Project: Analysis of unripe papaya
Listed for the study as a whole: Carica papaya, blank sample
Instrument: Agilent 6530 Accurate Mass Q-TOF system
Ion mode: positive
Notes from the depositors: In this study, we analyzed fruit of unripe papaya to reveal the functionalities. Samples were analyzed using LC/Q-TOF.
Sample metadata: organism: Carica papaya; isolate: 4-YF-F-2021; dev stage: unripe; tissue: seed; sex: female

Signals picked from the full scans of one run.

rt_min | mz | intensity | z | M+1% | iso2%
12.59 | 182.979 | 1.5e3 | - | - | -
12.60 | 129.020 | 1.4e3 | - | - | -
12.62 | 182.972 | 1.2e3 | - | - | -
12.63 | 231.169 | 2.2e3 | - | - | -
12.66 | 129.022 | 1.2e3 | - | - | -
12.68 | 231.168 | 2.5e3 | - | - | -
12.68 | 128.951 | 1.4e3 | - | - | -
12.71 | 182.979 | 1.3e3 | - | - | -
12.74 | 182.975 | 1.4e3 | - | - | -
12.75 | 223.986 | 1.5e3 | - | - | -
12.77 | 232.979 | 1.5e3 | - | - | -
12.77 | 116.052 | 1.3e3 | - | - | -
12.82 | 152.035 | 1.3e3 | - | - | -
12.82 | 223.988 | 1.1e3 | - | - | -
12.84 | 182.979 | 1.6e3 | - | - | -
12.85 | 152.036 | 1.5e3 | - | - | -
12.85 | 129.021 | 1.2e3 | - | - | -
12.87 | 140.952 | 1.4e3 | - | - | -
12.88 | 153.032 | 1.2e3 | - | - | -
12.88 | 384.246 | 1.4e3 | - | - | -
12.89 | 223.988 | 1.5e3 | - | - | -
12.95 | 232.981 | 1.4e3 | - | - | -
12.95 | 153.949 | 1.3e3 | - | - | -
12.95 | 158.001 | 1.6e3 | - | - | -
12.97 | 130.965 | 1.5e3 | - | - | -
12.98 | 122.963 | 1.9e3 | - | - | -
12.99 | 182.979 | 1.6e3 | - | - | -
12.99 | 223.990 | 1.3e3 | - | - | -
12.99 | 367.156 | 1.3e3 | - | - | -
13.00 | 140.954 | 1.3e3 | - | - | -
13.04 | 367.147 | 1.3e3 | - | - | -
13.06 | 142.999 | 2.4e3 | - | - | -
13.07 | 232.976 | 1.2e3 | - | - | -
13.09 | 153.948 | 1.4e3 | - | - | -
13.10 | 182.974 | 1.3e3 | - | - | -
13.11 | 232.978 | 1.2e3 | - | - | -
13.11 | 140.957 | 1.1e3 | - | - | -
13.14 | 182.977 | 1.4e3 | - | - | -
13.15 | 140.952 | 1.6e3 | - | - | -
13.16 | 223.987 | 1.4e3 | - | - | -
13.17 | 129.020 | 1.2e3 | - | - | -
13.23 | 129.019 | 1.2e3 | - | - | -
13.24 | 96.961 | 1.3e3 | - | - | -
13.24 | 152.035 | 1.3e3 | - | - | -
13.25 | 182.976 | 1.4e3 | - | - | -
13.27 | 135.100 | 1.2e3 | - | - | -
13.28 | 130.964 | 1.6e3 | - | - | -
13.30 | 140.953 | 1.3e3 | - | - | -
13.31 | 114.090 | 3.2e3 | - | - | -
13.32 | 153.032 | 1.4e3 | - | - | -
13.32 | 153.950 | 1.2e3 | - | - | -
13.33 | 182.976 | 1.5e3 | - | - | -
13.34 | 223.987 | 1.6e3 | - | - | -
13.35 | 153.948 | 1.2e3 | - | - | -
13.35 | 135.100 | 1.2e3 | - | - | -
13.36 | 229.154 | 1.3e3 | - | - | -
13.36 | 182.972 | 1.6e3 | - | - | -
13.41 | 128.024 | 1.3e3 | - | - | -
13.43 | 223.985 | 1.2e3 | - | - | -
13.43 | 182.976 | 1.5e3 | - | - | -
13.45 | 152.035 | 1.4e3 | - | - | -
13.45 | 158.001 | 1.8e3 | - | - | -
13.46 | 182.973 | 1.3e3 | - | - | -
13.51 | 122.963 | 1.7e3 | - | - | -
13.52 | 229.152 | 1.5e3 | - | - | -
13.54 | 223.989 | 1.3e3 | - | - | -
13.55 | 129.021 | 1.6e3 | - | - | -
13.57 | 419.243 | 1.3e3 | - | - | -
13.58 | 130.967 | 1.4e3 | - | - | -
13.58 | 399.058 | 1.2e3 | - | - | -
13.58 | 177.030 | 3.5e3 | - | - | -
13.59 | 143.007 | 2.0e3 | - | - | -
13.59 | 346.146 | 1.3e3 | - | - | -
13.59 | 163.058 | 3.1e3 | - | - | -
13.59 | 189.554 | 2.0e3 | - | - | -
13.59 | 148.074 | 1.3e3 | - | - | -
13.60 | 383.079 | 3.4e3 | 1 | 28 | -
13.61 | 353.060 | 3.2e3 | 1 | 20 | -
13.61 | 384.081 | 1.2e3 | - | - | -
13.61 | 135.043 | 3.3e3 | - | - | -
13.61 | 145.048 | 2.7e3 | - | - | -
13.61 | 419.244 | 1.7e3 | - | - | -
13.61 | 334.136 | 1.6e3 | - | - | -
13.61 | 170.044 | 1.3e3 | - | - | -
13.62 | 169.542 | 1.6e3 | - | - | -
13.62 | 182.973 | 1.3e3 | - | - | -
13.62 | 85.028 | 1.2e3 | - | - | -
13.62 | 140.954 | 1.5e3 | - | - | -
13.63 | 198.062 | 1.9e3 | - | - | -
13.64 | 170.042 | 1.3e3 | - | - | -
13.66 | 130.964 | 1.5e3 | - | - | -
13.66 | 300.093 | 1.5e3 | - | - | -
13.66 | 153.948 | 1.4e3 | - | - | -
13.68 | 299.097 | 3.0e3 | - | - | -
13.68 | 223.987 | 1.4e3 | - | - | -
13.68 | 136.061 | 1.9e3 | - | - | -
13.68 | 128.950 | 1.2e3 | - | - | -
13.69 | 170.046 | 1.2e3 | - | - | -
13.70 | 299.095 | 2.4e3 | - | - | -
13.75 | 153.948 | 1.2e3 | - | - | -
13.78 | 159.090 | 1.5e3 | - | - | -
13.78 | 434.235 | 2.2e3 | - | - | -
13.80 | 146.059 | 2.3e3 | - | - | -
13.82 | 144.079 | 1.2e3 | - | - | -
13.83 | 209.092 | 1.2e3 | - | - | -
13.88 | 182.972 | 1.3e3 | - | - | -
13.89 | 129.020 | 1.2e3 | - | - | -
13.91 | 223.987 | 1.7e3 | - | - | -
13.91 | 152.036 | 1.3e3 | - | - | -
13.93 | 274.198 | 1.6e3 | - | - | -
13.93 | 130.965 | 1.6e3 | - | - | -
13.98 | 122.963 | 1.8e3 | - | - | -
14.01 | 158.001 | 1.7e3 | - | - | -
14.03 | 140.955 | 1.4e3 | - | - | -
14.09 | 182.974 | 1.2e3 | - | - | -
14.10 | 153.032 | 1.2e3 | - | - | -
14.10 | 130.964 | 1.2e3 | - | - | -
14.12 | 140.951 | 1.4e3 | - | - | -
14.12 | 234.095 | 1.4e3 | - | - | -
14.12 | 218.101 | 1.5e3 | - | - | -
14.16 | 152.038 | 1.2e3 | - | - | -
14.17 | 149.046 | 1.2e3 | - | - | -
14.19 | 117.091 | 1.3e3 | - | - | -
14.20 | 59.050 | 3.0e3 | - | - | -
14.20 | 128.023 | 1.2e3 | - | - | -
14.22 | 223.986 | 1.5e3 | - | - | -
14.23 | 117.088 | 1.3e3 | - | - | -
14.24 | 182.974 | 1.2e3 | - | - | -
14.27 | 372.218 | 1.3e3 | - | - | -
14.28 | 135.100 | 2.1e3 | - | - | -
14.28 | 140.954 | 1.5e3 | - | - | -
14.33 | 157.083 | 1.2e3 | - | - | -
14.33 | 130.964 | 1.9e3 | - | - | -
14.33 | 128.024 | 1.3e3 | - | - | -
14.35 | 256.189 | 1.9e3 | - | - | -
14.37 | 223.987 | 1.5e3 | - | - | -
14.40 | 153.948 | 1.2e3 | - | - | -
14.41 | 595.141 | 1.2e3 | 1 | 35 | -
14.41 | 256.191 | 1.4e3 | - | - | -
14.41 | 295.127 | 1.2e3 | - | - | -
14.42 | 182.973 | 1.4e3 | - | - | -
14.44 | 157.082 | 1.2e3 | - | - | -
14.49 | 128.951 | 1.2e3 | - | - | -
14.51 | 418.400 | 1.3e3 | - | - | -
14.51 | 152.035 | 1.2e3 | - | - | -
14.54 | 155.152 | 1.9e3 | - | - | -
14.55 | 140.954 | 1.3e3 | - | - | -
14.62 | 149.043 | 1.3e3 | - | - | -
14.63 | 182.973 | 1.4e3 | - | - | -
14.63 | 550.280 | 1.1e3 | - | - | -
14.64 | 223.987 | 1.7e3 | - | - | -
14.68 | 129.021 | 1.2e3 | - | - | -
14.73 | 272.184 | 1.5e3 | - | - | -
14.74 | 130.965 | 1.4e3 | - | - | -
14.74 | 153.031 | 1.2e3 | - | - | -
14.76 | 367.075 | 3.5e3 | - | - | -
14.76 | 176.049 | 3.2e3 | - | - | -
14.76 | 167.068 | 1.8e3 | - | - | -
14.76 | 184.035 | 1.4e3 | - | - | -
14.76 | 182.974 | 1.4e3 | - | - | -
14.78 | 184.038 | 1.1e3 | - | - | -
14.79 | 128.950 | 1.2e3 | - | - | -
14.80 | 158.000 | 1.8e3 | - | - | -
14.84 | 122.963 | 2.1e3 | - | - | -
14.85 | 182.970 | 1.4e3 | - | - | -
14.87 | 158.002 | 1.6e3 | - | - | -
14.87 | 276.142 | 1.3e3 | - | - | -
14.88 | 412.277 | 2.9e3 | 1 | 26 | -
14.88 | 182.971 | 1.4e3 | - | - | -
14.92 | 149.044 | 1.4e3 | - | - | -
14.94 | 114.091 | 1.4e3 | - | - | -
14.98 | 135.101 | 1.6e3 | - | - | -
14.99 | 130.963 | 1.3e3 | - | - | -
15.00 | 312.165 | 2.8e3 | - | - | -
15.00 | 295.138 | 1.2e3 | - | - | -
15.01 | 308.087 | 1.8e3 | - | - | -
15.01 | 139.042 | 1.3e3 | - | - | -
15.02 | 139.039 | 1.4e3 | - | - | -
15.05 | 182.973 | 1.2e3 | - | - | -
15.06 | 185.066 | 1.1e3 | - | - | -
15.07 | 223.987 | 1.4e3 | - | - | -
15.10 | 152.036 | 1.2e3 | - | - | -
15.12 | 130.964 | 1.2e3 | - | - | -
15.15 | 300.197 | 1.4e3 | - | - | -
15.17 | 283.172 | 1.2e3 | - | - | -
15.17 | 182.973 | 1.2e3 | - | - | -
15.19 | 158.001 | 1.5e3 | - | - | -
15.20 | 265.154 | 1.2e3 | - | - | -
15.25 | 182.966 | 1.4e3 | - | - | -
15.26 | 152.037 | 1.5e3 | - | - | -
15.27 | 135.100 | 1.1e3 | - | - | -
15.29 | 151.949 | 1.5e3 | - | - | -
15.30 | 182.972 | 1.2e3 | - | - | -
15.30 | 130.965 | 1.2e3 | - | - | -
15.32 | 140.953 | 1.2e3 | - | - | -
15.39 | 381.111 | 1.7e3 | - | - | -
15.39 | 197.079 | 2.6e3 | - | - | -
15.41 | 223.987 | 1.9e3 | - | - | -
15.42 | 149.044 | 1.5e3 | - | - | -
15.46 | 366.126 | 1.5e3 | 1 | 29 | -
